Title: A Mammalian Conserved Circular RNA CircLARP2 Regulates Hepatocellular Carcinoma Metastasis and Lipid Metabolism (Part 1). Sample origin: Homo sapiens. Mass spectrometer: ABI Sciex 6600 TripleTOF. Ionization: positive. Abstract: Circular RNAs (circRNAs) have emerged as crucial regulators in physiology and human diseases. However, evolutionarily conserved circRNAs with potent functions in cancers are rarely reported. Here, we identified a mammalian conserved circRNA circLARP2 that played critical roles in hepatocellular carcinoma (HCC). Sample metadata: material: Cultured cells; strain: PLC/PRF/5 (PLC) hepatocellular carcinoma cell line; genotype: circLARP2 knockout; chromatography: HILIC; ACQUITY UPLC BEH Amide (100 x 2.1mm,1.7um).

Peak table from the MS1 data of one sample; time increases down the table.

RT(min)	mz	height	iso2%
0.66	689.557	9.0e3	-
0.66	476.302	8.6e3	-
0.66	262.236	7.5e3	-
0.66	281.293	6.7e3	-
0.66	270.314	5.6e3	-
0.66	652.408	5.4e3	-
0.66	381.296	5.3e3	-
0.66	723.536	5.0e3	-
0.66	426.353	4.9e3	-
0.66	647.454	2.8e3	-
0.66	297.188	2.1e3	-
0.66	413.268	2.1e3	-
0.67	331.282	7.8e3	-
0.67	314.338	5.2e3	-
0.67	312.324	4.2e3	-
0.67	209.153	3.3e3	-
0.67	570.449	2.9e3	-
0.67	285.240	2.8e3	-
0.67	327.075	2.3e3	-
0.68	340.353	6.3e3	-
0.68	214.250	2.8e3	-
0.69	415.339	1.7e4	-
0.69	387.307	1.2e4	-
0.69	455.332	5.6e3	-
0.69	485.285	5.0e3	-
0.69	357.065	4.1e3	-
0.69	295.207	3.4e3	-
0.69	226.009	3.0e3	-
0.69	257.248	2.7e3	-
0.69	366.369	2.6e3	-
0.69	198.184	2.3e3	-
0.71	284.295	1.4e4	-
0.71	219.110	6.2e3	-
0.71	285.294	3.5e3	-
0.71	288.251	3.5e3	-
0.71	637.305	2.9e3	-
0.71	415.250	2.7e3	-
0.71	131.068	2.3e3	-
0.71	180.101	2.1e3	-
0.71	266.258	2.0e3	-
